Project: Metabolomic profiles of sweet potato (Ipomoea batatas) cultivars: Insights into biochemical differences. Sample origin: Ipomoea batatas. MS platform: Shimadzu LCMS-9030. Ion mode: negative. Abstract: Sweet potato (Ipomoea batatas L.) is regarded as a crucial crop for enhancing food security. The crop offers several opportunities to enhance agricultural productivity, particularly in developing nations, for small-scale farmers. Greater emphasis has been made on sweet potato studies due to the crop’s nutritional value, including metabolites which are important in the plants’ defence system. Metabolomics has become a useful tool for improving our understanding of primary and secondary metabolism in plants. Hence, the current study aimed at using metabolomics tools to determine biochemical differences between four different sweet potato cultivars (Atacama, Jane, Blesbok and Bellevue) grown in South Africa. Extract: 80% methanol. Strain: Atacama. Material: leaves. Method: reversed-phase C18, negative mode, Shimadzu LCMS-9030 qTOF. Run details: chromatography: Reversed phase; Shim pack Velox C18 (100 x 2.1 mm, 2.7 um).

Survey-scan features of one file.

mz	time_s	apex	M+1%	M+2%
445.8535	420	4.3e3	-	-
446.2972	420	2.1e3	33	-
447.7206	420	2.1e3	-	-
481.8619	420	1.8e3	-	-
527.2193	420	1.6e3	-	-
448.1146	420	1.5e3	50	-
579.2225	420	1.5e3	-	-
928.5067	420	2.7e3	-	-
446.4479	420	1.7e3	-	-
446.4690	420	1.3e3	-	-
481.7143	420	1.1e3	-	-
443.0461	420	1.1e3	-	-
445.6037	421	3.8e3	-	-
446.8375	421	2.8e3	-	-
446.3203	421	2.3e3	-	-
446.3734	421	1.9e3	-	-
564.1826	421	1.1e3	-	-
443.3593	421	1.1e3	-	-
447.8100	421	1.1e3	99	-
446.6980	421	3.3e3	-	-
556.7758	421	1.3e3	-	-
596.3740	421	1.2e3	-	-
556.8877	421	1.2e3	-	-
595.1683	421	4.3e3	-	-
445.9260	421	3.5e3	-	-
445.0914	421	1.8e3	-	-
556.9669	421	1.7e3	-	-
481.9488	421	1.6e3	-	-
974.4044	421	1.4e3	76	-
447.6101	421	1.9e3	-	-
534.1647	421	1.9e3	-	-
555.7213	421	1.6e3	-	-
989.5326	421	1.5e3	-	-
443.5084	421	1.5e3	-	-
556.8084	421	1.4e3	103	-
556.8578	421	1.3e3	-	-
555.8273	421	1.1e3	-	-
528.1597	422	2.2e3	-	-
561.1585	422	1.8e3	-	-
447.0358	422	1.8e3	-	-
910.5233	422	1.7e3	49	-
446.8955	422	1.6e3	-	-
448.5113	422	1.3e3	-	-
555.9693	422	1.1e3	-	-
556.9442	422	1.1e3	53	-
447.9117	422	1.1e3	-	-
279.1673	422	1.4e3	-	-
556.4116	422	1.2e3	-	-
645.0881	422	1.2e3	-	-
655.2112	422	1.1e3	-	-
867.4817	422	4.3e3	-	-
447.6928	422	2.4e3	-	-
556.3639	422	1.4e3	-	-
555.6910	422	1.2e3	-	-
562.1545	422	1.2e3	-	-
556.1247	422	2.2e3	-	-
548.1674	423	2.5e3	-	-
555.9902	423	2.2e3	-	-
557.3672	423	1.3e3	-	-
482.7772	423	1.2e3	-	-
986.4058	423	1.1e3	-	-
442.5644	423	1.1e3	-	-
447.7571	423	1.4e3	-	-
557.4181	423	1.1e3	-	-
555.7793	423	2.7e3	-	-
557.1653	423	2.3e3	-	-
447.6697	423	2.2e3	-	-
446.9421	423	2.2e3	-	-
556.0940	423	1.5e3	-	-
448.0466	423	1.5e3	-	-
842.4690	423	1.2e3	-	-
482.3818	423	1.1e3	-	-
556.0432	423	1.1e3	-	-
278.1561	423	4.2e3	-	-
446.6273	423	2.9e3	-	-
443.2596	423	1.0e3	-	-
445.1341	424	2.1e3	-	-
555.8486	424	1.7e3	-	-
595.1636	424	2.6e3	-	-
544.1645	424	1.7e3	-	-
446.3954	424	1.9e3	-	-
875.4477	424	1.5e3	-	-
966.5765	424	1.2e3	-	-
481.8963	424	1.1e3	-	-
901.4640	424	4.1e3	-	-
531.3183	424	1.9e3	40	-
841.4660	425	2.5e3	-	-
868.4854	425	2.1e3	39	-
278.1315	425	1.3e3	-	-
613.1507	425	1.3e3	-	-
531.2746	425	1.1e3	-	-
902.4684	425	2.0e3	41	-
443.1078	425	1.1e3	-	-
531.2132	425	1.7e3	-	-
555.9298	425	1.6e3	-	-
624.2773	425	1.3e3	-	-
587.1674	425	1.6e3	-	-
556.1308	425	1.2e3	-	-
952.5673	426	2.1e3	55	-
556.1698	426	2.5e3	-	-
